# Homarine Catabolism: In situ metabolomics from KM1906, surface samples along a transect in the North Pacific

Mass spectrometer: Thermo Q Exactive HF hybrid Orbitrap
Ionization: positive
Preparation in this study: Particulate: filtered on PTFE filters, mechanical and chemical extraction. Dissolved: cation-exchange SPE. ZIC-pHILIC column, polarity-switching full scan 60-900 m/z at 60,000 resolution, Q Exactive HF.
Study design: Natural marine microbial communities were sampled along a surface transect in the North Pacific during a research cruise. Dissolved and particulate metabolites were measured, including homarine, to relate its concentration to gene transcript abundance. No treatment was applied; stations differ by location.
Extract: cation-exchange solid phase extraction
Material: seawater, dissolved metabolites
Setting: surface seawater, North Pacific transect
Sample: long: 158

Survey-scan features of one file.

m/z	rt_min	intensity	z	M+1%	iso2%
182.118	6.66	1.5e4	-	-	-
211.108	6.68	3.5e4	-	-	-
322.911	6.68	1.9e4	-	-	-
230.917	6.68	1.7e4	-	-	-
97.065	6.70	2.2e4	-	-	-
226.211	6.71	2.5e4	-	-	-
125.060	6.71	1.6e4	-	-	-
227.201	6.74	2.1e4	-	-	-
101.060	6.76	1.7e4	-	-	-
106.066	6.76	1.7e4	-	-	-
278.212	6.77	1.9e4	-	-	-
144.102	6.81	3.4e4	-	-	-
226.108	6.81	1.6e4	-	-	-
189.149	6.81	1.5e4	-	-	-
285.974	6.82	4.6e4	-	-	-
152.128	6.82	1.8e4	-	-	-
141.984	6.82	1.8e4	-	-	-
416.374	6.82	1.6e4	-	-	-
468.973	6.84	3.2e4	-	-	-
246.243	6.84	1.8e4	-	-	-
139.076	6.84	1.7e4	-	-	-
446.991	6.84	1.6e4	-	-	-
120.056	6.87	7.1e4	-	-	-
269.057	6.87	5.9e4	-	-	-
107.061	6.87	5.5e4	-	-	-
121.040	6.87	2.4e4	-	-	-
126.078	6.87	1.9e4	-	-	-
111.081	6.87	1.8e4	-	-	-
211.200	6.87	1.5e4	-	-	-
85.052	6.88	6.7e4	-	-	-
96.056	6.88	6.0e4	-	-	-
84.056	6.88	4.4e4	-	-	-
69.045	6.88	4.0e4	-	-	-
113.046	6.88	2.5e4	-	-	-
120.081	6.88	2.3e4	-	-	-
174.113	6.88	2.1e4	-	-	-
124.039	6.88	2.0e4	-	-	-
105.069	6.88	1.8e4	-	-	-
202.144	6.88	1.7e4	-	-	-
330.959	6.88	1.7e4	-	-	-
523.921	6.88	1.5e4	-	-	-
318.301	6.88	1.5e4	-	-	-
118.052	6.90	4.2e4	-	-	-
98.090	6.90	2.1e4	-	-	-
260.151	6.91	4.9e4	-	-	-
162.113	6.91	3.5e4	-	-	-
186.953	6.91	3.2e4	-	-	-
114.055	6.91	2.0e4	-	-	-
261.144	6.91	1.7e4	-	-	-
136.076	6.91	1.5e4	-	-	-
482.406	6.91	1.5e4	-	-	-
114.067	6.91	1.5e4	-	-	-
147.081	6.93	3.1e4	-	-	-
125.082	6.93	2.1e4	-	-	-
82.066	6.93	1.9e4	-	-	-
234.134	6.93	1.8e4	-	-	-
198.113	6.93	1.7e4	-	-	-
492.049	6.93	1.7e4	-	-	-
138.055	6.93	1.7e4	-	-	-
106.066	6.94	2.8e4	-	-	-
154.050	6.94	2.4e4	-	-	-
227.201	6.94	1.9e4	-	-	-
105.034	6.94	1.7e4	-	-	-
73.077	6.96	8.6e4	-	-	-
96.045	6.96	7.3e4	-	-	-
112.087	6.96	5.8e4	-	-	-
117.066	6.96	3.4e4	-	-	-
97.051	6.96	2.6e4	-	-	-
122.072	6.96	2.1e4	-	-	-
216.160	6.96	1.9e4	-	-	-
191.128	6.96	1.8e4	-	-	-
202.217	6.96	1.6e4	-	-	-
134.097	6.96	1.6e4	-	-	-
88.022	6.96	1.6e4	-	-	-
156.102	6.96	1.5e4	-	-	-
176.092	6.96	1.5e4	-	-	-
112.051	6.98	7.2e4	-	-	-
457.069	6.98	4.1e4	-	-	-
98.091	6.98	2.9e4	-	-	-
198.149	6.98	2.5e4	-	-	-
73.040	6.98	2.2e4	-	-	-
103.051	6.98	1.8e4	-	-	-
185.154	6.98	1.7e4	-	-	-
278.203	6.98	1.6e4	-	-	-
182.118	6.98	1.5e4	-	-	-
118.052	6.99	8.3e4	-	-	-
401.888	6.99	1.7e4	-	-	-
222.950	6.99	1.6e4	-	-	-
199.127	7.01	3.4e4	-	-	-
399.347	7.01	1.6e4	-	-	-
172.097	7.02	5.0e4	-	-	-
154.086	7.02	3.4e4	-	-	-
186.185	7.02	2.6e4	-	-	-
99.025	7.02	1.8e4	-	-	-
334.311	7.02	1.5e4	-	-	-
179.064	7.04	2.0e4	-	-	-
115.076	7.04	1.7e4	-	-	-
208.170	7.05	2.3e4	-	-	-
98.061	7.05	2.1e4	-	-	-
65.027	7.05	1.7e4	-	-	-
